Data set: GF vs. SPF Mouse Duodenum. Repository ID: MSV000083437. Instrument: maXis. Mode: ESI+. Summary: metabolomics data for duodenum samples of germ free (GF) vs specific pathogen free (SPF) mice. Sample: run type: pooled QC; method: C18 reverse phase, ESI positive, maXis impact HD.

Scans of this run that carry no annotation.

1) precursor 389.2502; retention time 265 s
149.0244 (I=328) | 163.0927 (I=118) | 169.9750 (I=131) | 198.8504 (I=109) | 241.9590 (I=131) | 246.7348 (I=120)
256.9042 (I=120) | 283.0189 (I=109) | 297.7460 (I=116) | 389.2509 (I=1000)

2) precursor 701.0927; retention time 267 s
311.0810 (I=101) | 333.0634 (I=530) | 334.0687 (I=95) | 335.0615 (I=155) | 354.9762 (I=63) | 355.0437 (I=1000)
355.1132 (I=84) | 356.0503 (I=202) | 357.0470 (I=73) | 385.0491 (I=73)

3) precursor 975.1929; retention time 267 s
311.0806 (I=53) | 333.0651 (I=122) | 334.0612 (I=42) | 355.0440 (I=1000) | 356.0472 (I=130) | 357.0446 (I=44)
659.0981 (I=40) | 660.1091 (I=39) | 661.1029 (I=60) | 665.1128 (I=32)

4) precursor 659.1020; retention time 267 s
147.0790 (I=79) | 311.0804 (I=114) | 349.0367 (I=1000) | 350.0385 (I=328) | 350.1538 (I=68) | 351.0363 (I=146)
353.1060 (I=90) | 353.1919 (I=65) | 513.0711 (I=65) | 516.0562 (I=84)

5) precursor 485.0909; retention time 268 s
108.0427 (I=122) | 156.0130 (I=113) | 156.0765 (I=194) | 218.0231 (I=113) | 311.0798 (I=1000) | 311.8281 (I=90)
312.0799 (I=93) | 330.0533 (I=187) | 349.0274 (I=112) | 385.0500 (I=412)

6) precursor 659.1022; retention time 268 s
136.0386 (I=102) | 156.0721 (I=101) | 194.1470 (I=93) | 311.0813 (I=210) | 349.0352 (I=1000) | 349.0811 (I=102)
351.0384 (I=128) | 382.1781 (I=93) | 385.0448 (I=175) | 635.5695 (I=112)

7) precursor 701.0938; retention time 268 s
311.0752 (I=78) | 333.0626 (I=674) | 334.0692 (I=103) | 355.0439 (I=1000) | 356.0480 (I=165) | 357.0389 (I=78)
385.0444 (I=65) | 387.0472 (I=55) | 403.0558 (I=57) | 432.0372 (I=56)

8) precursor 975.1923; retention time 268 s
311.0803 (I=69) | 333.0636 (I=102) | 334.0646 (I=54) | 335.0475 (I=38) | 355.0439 (I=1000) | 356.0482 (I=206)
357.0438 (I=119) | 659.1019 (I=109) | 661.0969 (I=52) | 665.1099 (I=51)

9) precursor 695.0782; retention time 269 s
333.0671 (I=366) | 355.0438 (I=262) | 367.0608 (I=447) | 383.3153 (I=217) | 385.0495 (I=851) | 386.0527 (I=217)
532.0009 (I=214) | 659.1013 (I=1000) | 660.1073 (I=473) | 661.1107 (I=467)

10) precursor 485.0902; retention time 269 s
156.0116 (I=330) | 156.0756 (I=293) | 245.1000 (I=209) | 301.1069 (I=165) | 311.0785 (I=874) | 314.8719 (I=161)
337.9866 (I=170) | 349.0538 (I=161) | 385.0515 (I=1000) | 386.0400 (I=298)

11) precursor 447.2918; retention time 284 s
130.9992 (I=94) | 215.9692 (I=94) | 227.0959 (I=104) | 280.8926 (I=98) | 288.8440 (I=99) | 297.9861 (I=106)
314.2652 (I=126) | 341.2025 (I=104) | 357.2230 (I=101) | 447.2929 (I=1000)

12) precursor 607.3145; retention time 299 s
158.9060 (I=111) | 223.1206 (I=127) | 233.1344 (I=189) | 255.2186 (I=154) | 278.1902 (I=1000) | 279.1922 (I=113)
330.8401 (I=123) | 387.1216 (I=133) | 421.0881 (I=125) | 426.0916 (I=131)

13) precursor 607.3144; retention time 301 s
91.0562 (I=96) | 118.9104 (I=94) | 120.0903 (I=104) | 120.1165 (I=106) | 233.1316 (I=330) | 278.1446 (I=94)
278.1910 (I=1000) | 279.1931 (I=510) | 280.1971 (I=133) | 508.8927 (I=96)

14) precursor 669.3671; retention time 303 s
90.9176 (I=107) | 117.0706 (I=121) | 124.9349 (I=115) | 141.0690 (I=131) | 149.0237 (I=96) | 233.1326 (I=185)
274.9213 (I=96) | 278.1883 (I=1000) | 279.1891 (I=332) | 522.8473 (I=97)

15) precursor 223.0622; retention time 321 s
48.0550 (I=400) | 118.0513 (I=587) | 119.0534 (I=432) | 152.0210 (I=406) | 162.9761 (I=394) | 190.9992 (I=1000)
205.0566 (I=516) | 207.0312 (I=606) | 209.0141 (I=877) | 223.0611 (I=471)

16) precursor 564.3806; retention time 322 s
230.9195 (I=195) | 322.8405 (I=241) | 334.9165 (I=218) | 336.8546 (I=215) | 358.0353 (I=215) | 398.9399 (I=222)
412.8280 (I=237) | 417.9245 (I=234) | 425.8741 (I=203) | 564.3784 (I=1000)

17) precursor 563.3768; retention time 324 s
84.0818 (I=120) | 187.8480 (I=158) | 251.1260 (I=118) | 325.9484 (I=124) | 354.7145 (I=120) | 383.1389 (I=124)
463.1581 (I=116) | 470.9164 (I=129) | 493.2218 (I=116) | 563.3758 (I=1000)

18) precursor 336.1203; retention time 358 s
88.0408 (I=65) | 180.9512 (I=72) | 184.1162 (I=73) | 189.9706 (I=68) | 205.0651 (I=63) | 227.9836 (I=67)
232.0929 (I=72) | 298.0755 (I=77) | 308.0909 (I=192) | 336.1219 (I=1000)

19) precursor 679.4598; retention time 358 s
113.0683 (I=114) | 224.9413 (I=140) | 260.1388 (I=121) | 336.1192 (I=336) | 338.0522 (I=188) | 406.7275 (I=147)
419.1158 (I=126) | 437.6662 (I=121) | 654.9517 (I=162) | 679.4614 (I=1000)

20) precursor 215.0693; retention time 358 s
64.8817 (I=471) | 81.0670 (I=382) | 85.9992 (I=500) | 111.0461 (I=390) | 151.0666 (I=574) | 151.9793 (I=434)
182.1002 (I=390) | 184.1100 (I=787) | 212.1091 (I=1000) | 213.1133 (I=463)

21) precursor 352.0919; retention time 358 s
184.1113 (I=88) | 212.1064 (I=266) | 268.0948 (I=1000) | 269.1016 (I=157) | 298.0728 (I=150) | 316.0883 (I=203)
317.0850 (I=111) | 334.0943 (I=315) | 335.1007 (I=189) | 342.1127 (I=84)

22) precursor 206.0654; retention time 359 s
85.9973 (I=532) | 103.0067 (I=675) | 118.0642 (I=571) | 131.0061 (I=624) | 132.8807 (I=559) | 145.0658 (I=844)
159.0964 (I=857) | 183.1129 (I=1000) | 184.1116 (I=701) | 185.1142 (I=649)

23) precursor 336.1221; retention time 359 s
184.1126 (I=43) | 212.1072 (I=40) | 268.0959 (I=110) | 269.0996 (I=62) | 298.0715 (I=32) | 308.0880 (I=61)
316.0834 (I=39) | 317.0911 (I=30) | 334.0966 (I=25) | 336.1208 (I=1000)

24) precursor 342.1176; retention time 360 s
268.0961 (I=1000) | 269.0997 (I=136) | 298.0759 (I=127) | 314.0857 (I=164) | 316.0855 (I=108) | 328.1016 (I=291)
329.0994 (I=112) | 333.1112 (I=200) | 334.0954 (I=147) | 342.1151 (I=374)

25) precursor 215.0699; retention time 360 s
70.9130 (I=240) | 84.9944 (I=335) | 103.0067 (I=249) | 110.9163 (I=269) | 117.0061 (I=182) | 131.9839 (I=208)
184.1121 (I=994) | 185.1131 (I=254) | 212.0580 (I=185) | 212.1052 (I=1000)

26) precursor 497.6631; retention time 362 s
268.0981 (I=266) | 269.1007 (I=51) | 327.0855 (I=59) | 340.1011 (I=45) | 341.0981 (I=1000) | 342.0981 (I=255)
343.1013 (I=59) | 345.1026 (I=40) | 370.0746 (I=80) | 386.0681 (I=63)

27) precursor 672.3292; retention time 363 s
268.0973 (I=1000) | 269.0999 (I=182) | 286.1071 (I=45) | 314.1388 (I=644) | 315.1420 (I=153) | 316.1426 (I=37)

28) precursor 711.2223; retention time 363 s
268.0984 (I=89) | 336.1206 (I=462) | 337.1235 (I=170) | 338.1267 (I=82) | 398.0917 (I=1000) | 399.0962 (I=130)
416.1016 (I=830) | 417.1055 (I=184) | 418.1099 (I=54) | 711.2301 (I=77)

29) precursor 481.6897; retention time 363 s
268.0952 (I=334) | 311.1051 (I=220) | 312.1044 (I=220) | 325.1208 (I=1000) | 326.1247 (I=406) | 328.2963 (I=125)
334.1281 (I=323) | 342.1155 (I=254) | 406.0694 (I=161) | 408.0829 (I=131)

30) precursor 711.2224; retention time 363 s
268.0946 (I=58) | 336.1222 (I=322) | 337.1239 (I=146) | 338.1300 (I=57) | 398.0917 (I=699) | 399.0975 (I=159)
406.0858 (I=43) | 416.1021 (I=1000) | 417.1062 (I=254) | 711.2170 (I=67)

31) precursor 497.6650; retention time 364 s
268.0980 (I=479) | 269.0996 (I=182) | 286.1043 (I=201) | 314.0684 (I=122) | 326.0812 (I=131) | 327.0882 (I=207)
340.0972 (I=292) | 341.0985 (I=1000) | 342.0986 (I=318) | 370.0774 (I=152)

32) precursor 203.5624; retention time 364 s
82.9809 (I=403) | 84.9609 (I=293) | 118.9126 (I=309) | 137.9699 (I=262) | 143.9739 (I=319) | 155.0681 (I=304)
167.0696 (I=351) | 168.0886 (I=215) | 179.0339 (I=215) | 184.1092 (I=1000)

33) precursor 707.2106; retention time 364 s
195.1039 (I=36) | 280.0742 (I=38) | 336.1205 (I=1000) | 337.1226 (I=140) | 360.0884 (I=35) | 388.0612 (I=62)
398.0916 (I=390) | 399.0995 (I=50) | 416.1031 (I=517) | 416.1671 (I=60)

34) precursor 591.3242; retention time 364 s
117.0682 (I=101) | 131.8723 (I=114) | 205.0967 (I=108) | 233.1300 (I=225) | 234.1388 (I=111) | 237.9932 (I=100)
278.1910 (I=1000) | 279.1933 (I=222) | 336.1219 (I=288) | 337.1274 (I=143)

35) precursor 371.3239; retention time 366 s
79.0661 (I=114) | 111.1175 (I=181) | 124.0878 (I=151) | 188.9612 (I=118) | 268.0947 (I=279) | 268.2623 (I=1000)
269.1481 (I=121) | 269.2600 (I=161) | 270.2747 (I=186) | 316.0867 (I=116)

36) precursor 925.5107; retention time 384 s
122.8813 (I=84) | 151.0028 (I=84) | 229.1160 (I=84) | 251.1472 (I=86) | 337.2751 (I=189) | 338.2719 (I=136)
820.8907 (I=80) | 922.0103 (I=1000) | 923.0062 (I=271) | 923.1340 (I=107)

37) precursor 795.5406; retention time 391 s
164.9334 (I=128) | 173.0757 (I=126) | 201.0852 (I=130) | 391.2547 (I=166) | 396.2048 (I=128) | 528.9423 (I=126)
536.1351 (I=133) | 675.1352 (I=175) | 688.0574 (I=130) | 795.5437 (I=1000)

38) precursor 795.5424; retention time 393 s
117.0874 (I=109) | 129.1062 (I=141) | 154.9935 (I=105) | 241.9898 (I=99) | 507.7714 (I=96) | 508.2015 (I=96)
515.0628 (I=112) | 612.7400 (I=92) | 719.0953 (I=94) | 795.5421 (I=1000)

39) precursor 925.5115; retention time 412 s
250.9055 (I=130) | 337.2735 (I=318) | 338.3084 (I=127) | 340.2893 (I=125) | 346.4037 (I=130) | 813.1490 (I=134)
879.3477 (I=130) | 922.0099 (I=1000) | 923.0135 (I=591) | 924.0101 (I=127)

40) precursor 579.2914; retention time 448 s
106.0839 (I=86) | 221.9967 (I=70) | 228.0168 (I=77) | 301.1396 (I=1000) | 302.1450 (I=204) | 303.1386 (I=116)
339.2121 (I=83) | 342.1694 (I=102) | 428.0759 (I=74) | 561.2595 (I=63)

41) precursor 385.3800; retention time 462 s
115.0363 (I=110) | 147.0429 (I=89) | 179.0311 (I=154) | 211.1212 (I=93) | 240.1044 (I=89) | 251.1541 (I=87)
266.9251 (I=104) | 324.3263 (I=1000) | 324.3853 (I=122) | 325.3314 (I=309)

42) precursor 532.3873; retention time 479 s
105.0668 (I=360) | 117.0966 (I=497) | 143.0171 (I=1000) | 162.9079 (I=342) | 220.0612 (I=373) | 233.1697 (I=354)
329.2111 (I=497) | 330.2369 (I=435) | 470.2398 (I=354) | 532.3900 (I=665)

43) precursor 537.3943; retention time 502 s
139.1093 (I=105) | 143.0831 (I=125) | 194.9623 (I=116) | 282.2907 (I=119) | 311.2950 (I=180) | 369.2288 (I=112)
370.2188 (I=112) | 479.2902 (I=116) | 534.3328 (I=141) | 537.3923 (I=1000)

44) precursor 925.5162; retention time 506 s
337.2728 (I=954) | 338.2813 (I=154) | 339.2767 (I=237) | 485.2420 (I=140) | 653.3024 (I=137) | 724.8604 (I=142)
758.3177 (I=142) | 789.9999 (I=144) | 922.0098 (I=1000) | 923.0145 (I=514)

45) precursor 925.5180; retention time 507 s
337.2717 (I=402) | 338.2719 (I=169) | 339.2834 (I=163) | 413.2805 (I=101) | 473.2729 (I=143) | 537.3927 (I=127)
558.9213 (I=97) | 612.6770 (I=109) | 922.0095 (I=1000) | 923.0101 (I=316)

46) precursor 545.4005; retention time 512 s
133.0849 (I=108) | 149.0215 (I=95) | 185.0848 (I=127) | 205.0712 (I=101) | 239.1785 (I=95) | 255.0570 (I=102)
399.1866 (I=92) | 497.2565 (I=99) | 508.3059 (I=95) | 545.4014 (I=1000)

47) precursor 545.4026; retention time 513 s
107.0484 (I=99) | 135.0043 (I=145) | 157.0498 (I=113) | 161.1416 (I=149) | 186.9772 (I=168) | 299.1958 (I=115)
302.1567 (I=128) | 401.3500 (I=138) | 459.1244 (I=153) | 545.4002 (I=1000)

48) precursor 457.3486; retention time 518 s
86.0932 (I=111) | 122.8749 (I=193) | 133.0595 (I=113) | 203.0207 (I=125) | 277.2135 (I=134) | 335.0473 (I=102)
359.6769 (I=125) | 411.3267 (I=118) | 420.1257 (I=120) | 457.3497 (I=1000)

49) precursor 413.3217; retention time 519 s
82.0634 (I=122) | 118.8496 (I=140) | 124.0876 (I=208) | 227.1469 (I=138) | 232.7384 (I=153) | 236.9666 (I=124)
238.9014 (I=126) | 328.7713 (I=165) | 351.3041 (I=117) | 413.3265 (I=1000)

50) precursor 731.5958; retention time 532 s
48.0605 (I=89) | 73.0735 (I=101) | 116.9781 (I=89) | 132.1004 (I=82) | 184.0734 (I=1000) | 185.0736 (I=80)
242.8410 (I=95) | 350.2653 (I=82) | 496.3515 (I=83) | 692.0464 (I=85)

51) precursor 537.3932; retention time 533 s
132.1005 (I=130) | 133.1031 (I=124) | 140.9652 (I=161) | 321.9303 (I=150) | 335.2949 (I=128) | 369.2057 (I=182)
448.2215 (I=124) | 481.3564 (I=135) | 519.3899 (I=132) | 537.3896 (I=1000)

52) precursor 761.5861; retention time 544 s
104.1133 (I=101) | 182.8415 (I=86) | 184.0726 (I=1000) | 185.0738 (I=94) | 187.0751 (I=89) | 240.8290 (I=94)
264.2625 (I=91) | 279.0771 (I=94) | 435.2730 (I=91) | 623.5053 (I=92)

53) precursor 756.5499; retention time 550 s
125.0006 (I=136) | 146.9794 (I=175) | 168.0604 (I=134) | 184.0733 (I=1000) | 184.1179 (I=175) | 206.1344 (I=145)
260.8291 (I=161) | 358.0809 (I=157) | 377.2516 (I=152) | 756.5569 (I=320)

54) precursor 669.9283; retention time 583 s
145.0876 (I=330) | 186.1112 (I=340) | 203.1260 (I=344) | 205.1452 (I=354) | 261.1695 (I=521) | 397.2268 (I=512)
404.7302 (I=335) | 483.3620 (I=633) | 653.4576 (I=768) | 669.9301 (I=1000)

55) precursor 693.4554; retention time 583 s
90.9747 (I=164) | 115.0791 (I=200) | 171.1045 (I=164) | 184.8874 (I=158) | 211.0894 (I=252) | 358.0432 (I=144)
437.2127 (I=225) | 506.3564 (I=173) | 691.4561 (I=232) | 693.4578 (I=1000)

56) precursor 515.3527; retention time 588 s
112.0791 (I=137) | 135.0064 (I=145) | 188.9090 (I=128) | 309.1659 (I=137) | 346.9733 (I=147) | 363.7978 (I=135)
405.1935 (I=157) | 513.3458 (I=130) | 513.4080 (I=154) | 515.3526 (I=1000)

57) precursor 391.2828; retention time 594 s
122.0301 (I=91) | 149.0232 (I=1000) | 150.0263 (I=185) | 182.8949 (I=104) | 238.9780 (I=103) | 253.1076 (I=98)
285.1597 (I=111) | 319.2711 (I=103) | 388.2012 (I=93) | 389.3457 (I=192)

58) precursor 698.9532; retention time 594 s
87.0434 (I=466) | 157.1169 (I=326) | 175.1363 (I=332) | 184.0796 (I=208) | 200.1189 (I=214) | 203.1265 (I=314)
229.1404 (I=332) | 312.8078 (I=208) | 381.2921 (I=197) | 698.9521 (I=1000)

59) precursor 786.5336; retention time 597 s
123.0556 (I=125) | 124.0849 (I=1000) | 125.0883 (I=162) | 184.0695 (I=464) | 186.1324 (I=171) | 323.1509 (I=125)
537.3044 (I=156) | 663.4507 (I=143) | 698.9347 (I=152) | 710.0726 (I=143)

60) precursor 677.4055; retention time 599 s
284.8141 (I=127) | 495.2646 (I=585) | 496.2638 (I=209) | 551.3262 (I=968) | 552.3301 (I=296) | 607.3038 (I=174)
607.3887 (I=1000) | 608.3922 (I=198) | 663.4532 (I=548) | 677.4057 (I=471)

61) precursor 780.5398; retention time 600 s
176.1359 (I=146) | 184.0732 (I=1000) | 310.1527 (I=167) | 519.0416 (I=146) | 607.3912 (I=292) | 665.4504 (I=321)
698.4441 (I=160) | 778.5145 (I=230) | 778.5757 (I=337) | 780.5287 (I=313)

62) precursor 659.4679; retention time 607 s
87.0477 (I=127) | 240.2863 (I=129) | 371.1603 (I=161) | 383.1369 (I=157) | 439.2005 (I=321) | 495.2621 (I=1000)
496.2615 (I=174) | 551.3282 (I=855) | 574.1993 (I=129) | 607.3866 (I=468)

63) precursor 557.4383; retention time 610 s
90.9765 (I=125) | 254.2193 (I=136) | 338.1585 (I=132) | 389.0993 (I=132) | 391.2157 (I=141) | 421.2310 (I=129)
501.1956 (I=122) | 531.3593 (I=134) | 555.4445 (I=139) | 557.4388 (I=1000)

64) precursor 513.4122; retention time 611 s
163.1160 (I=106) | 205.0827 (I=111) | 283.2437 (I=104) | 311.3094 (I=169) | 315.2076 (I=121) | 326.9651 (I=114)
429.2947 (I=107) | 445.3609 (I=123) | 450.3417 (I=102) | 513.4115 (I=1000)

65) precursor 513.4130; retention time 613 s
150.9328 (I=123) | 153.0969 (I=119) | 285.0635 (I=115) | 336.7999 (I=198) | 344.9077 (I=153) | 368.4432 (I=133)
381.8048 (I=151) | 397.1801 (I=112) | 410.2039 (I=123) | 513.4117 (I=1000)

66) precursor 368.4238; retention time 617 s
135.1336 (I=72) | 183.1886 (I=85) | 184.1710 (I=86) | 184.1861 (I=73) | 242.8631 (I=63) | 278.8512 (I=64)
324.3212 (I=187) | 325.3293 (I=101) | 349.3311 (I=71) | 368.4251 (I=1000)

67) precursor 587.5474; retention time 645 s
140.9182 (I=52) | 191.9983 (I=50) | 283.0696 (I=60) | 328.9557 (I=54) | 385.1845 (I=68) | 431.1912 (I=50)
536.8496 (I=55) | 585.3710 (I=70) | 585.4578 (I=104) | 587.5480 (I=1000)

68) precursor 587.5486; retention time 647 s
175.0430 (I=76) | 216.9251 (I=60) | 216.9423 (I=76) | 308.2307 (I=59) | 326.9437 (I=68) | 346.7928 (I=62)
348.9023 (I=60) | 418.3644 (I=60) | 585.4736 (I=97) | 587.5453 (I=1000)

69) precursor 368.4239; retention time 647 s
181.0881 (I=85) | 183.1860 (I=123) | 184.8930 (I=84) | 215.1742 (I=85) | 265.2364 (I=85) | 284.7513 (I=83)
324.3257 (I=249) | 325.3437 (I=107) | 353.3461 (I=106) | 368.4251 (I=1000)

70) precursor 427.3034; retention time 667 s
134.0130 (I=112) | 139.1118 (I=122) | 184.8944 (I=169) | 224.9835 (I=116) | 324.3269 (I=165) | 369.8062 (I=120)
371.1590 (I=155) | 389.3312 (I=125) | 424.5057 (I=122) | 427.3055 (I=1000)

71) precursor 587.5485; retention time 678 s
122.0370 (I=91) | 135.0066 (I=151) | 145.1067 (I=100) | 160.0307 (I=96) | 176.1360 (I=91) | 191.0299 (I=94)
514.6265 (I=91) | 584.8852 (I=93) | 585.4751 (I=128) | 587.5486 (I=1000)

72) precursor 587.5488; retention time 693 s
90.9785 (I=200) | 149.9938 (I=189) | 158.9701 (I=216) | 241.1440 (I=173) | 295.1559 (I=197) | 327.1413 (I=178)
370.2307 (I=200) | 501.4010 (I=197) | 584.3665 (I=365) | 587.5491 (I=1000)

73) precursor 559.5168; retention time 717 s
158.9624 (I=294) | 218.9199 (I=144) | 226.9480 (I=215) | 288.0112 (I=209) | 300.0532 (I=132) | 384.9979 (I=134)
499.3683 (I=150) | 503.7501 (I=134) | 539.7422 (I=138) | 559.5182 (I=1000)

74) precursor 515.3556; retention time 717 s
190.9039 (I=167) | 207.1663 (I=165) | 256.2623 (I=204) | 269.1422 (I=162) | 288.9633 (I=158) | 353.0661 (I=172)
370.8089 (I=162) | 469.3168 (I=151) | 513.4131 (I=160) | 515.3525 (I=1000)

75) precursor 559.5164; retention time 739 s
158.9633 (I=288) | 188.1151 (I=194) | 215.1320 (I=181) | 216.9195 (I=186) | 226.9508 (I=337) | 255.0569 (I=181)
330.8457 (I=186) | 557.4406 (I=299) | 557.4809 (I=203) | 559.5168 (I=1000)

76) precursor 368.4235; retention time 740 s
95.0850 (I=80) | 100.1100 (I=79) | 183.1851 (I=76) | 184.9764 (I=73) | 306.3240 (I=71) | 324.3224 (I=400)
325.3280 (I=98) | 332.1175 (I=69) | 349.3287 (I=71) | 368.4252 (I=1000)

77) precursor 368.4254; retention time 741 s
143.9813 (I=51) | 171.0139 (I=60) | 176.0632 (I=122) | 186.9096 (I=58) | 197.1281 (I=65) | 203.1829 (I=69)
262.8786 (I=56) | 324.3236 (I=186) | 325.3285 (I=85) | 368.4244 (I=1000)

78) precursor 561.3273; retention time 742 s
143.0146 (I=112) | 216.9254 (I=116) | 265.0068 (I=120) | 291.1945 (I=112) | 421.2076 (I=114) | 464.2293 (I=114)
515.3192 (I=225) | 559.3796 (I=534) | 559.5140 (I=328) | 561.3209 (I=1000)

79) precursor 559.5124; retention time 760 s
106.9537 (I=191) | 200.1899 (I=149) | 223.8843 (I=157) | 282.8854 (I=173) | 286.9641 (I=157) | 305.0902 (I=181)
311.3018 (I=175) | 386.1757 (I=152) | 557.4446 (I=152) | 559.5178 (I=1000)

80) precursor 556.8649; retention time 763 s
87.0014 (I=381) | 158.9665 (I=538) | 208.9581 (I=413) | 216.9232 (I=381) | 226.9515 (I=1000) | 245.0087 (I=462)
299.3027 (I=450) | 344.9590 (I=431) | 389.9827 (I=519) | 553.8498 (I=413)

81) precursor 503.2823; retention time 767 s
133.9832 (I=161) | 162.0692 (I=130) | 184.8838 (I=145) | 347.2631 (I=132) | 381.1071 (I=124) | 385.2356 (I=158)
457.2794 (I=356) | 464.9829 (I=126) | 501.3758 (I=258) | 503.2847 (I=1000)

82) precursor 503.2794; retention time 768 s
158.9610 (I=204) | 162.0510 (I=201) | 176.0656 (I=287) | 232.8990 (I=207) | 445.2380 (I=216) | 457.2785 (I=327)
458.3698 (I=201) | 479.3518 (I=201) | 501.3723 (I=315) | 503.2790 (I=1000)

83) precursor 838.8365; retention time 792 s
163.1361 (I=97) | 226.9512 (I=1000) | 227.9547 (I=193) | 243.9392 (I=155) | 294.9408 (I=105) | 362.9286 (I=577)
414.2552 (I=94) | 430.9130 (I=220) | 498.8954 (I=325) | 566.9034 (I=112)

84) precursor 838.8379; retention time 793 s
158.9608 (I=201) | 226.9506 (I=1000) | 362.9236 (I=562) | 363.9250 (I=171) | 430.9150 (I=406) | 431.9245 (I=148)
470.8088 (I=182) | 498.9028 (I=312) | 566.8899 (I=210) | 835.6711 (I=136)

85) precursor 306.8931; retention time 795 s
46.9631 (I=161) | 90.9765 (I=136) | 119.9575 (I=128) | 165.1123 (I=119) | 166.1202 (I=123) | 177.0922 (I=139)
196.8639 (I=130) | 204.0816 (I=123) | 207.1232 (I=1000) | 249.1350 (I=253)

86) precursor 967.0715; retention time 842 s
621.7036 (I=104) | 663.3231 (I=115) | 756.6642 (I=113) | 817.0361 (I=130) | 831.7957 (I=102) | 909.4634 (I=113)
922.0091 (I=1000) | 922.1986 (I=98) | 923.0252 (I=119) | 924.1918 (I=115)
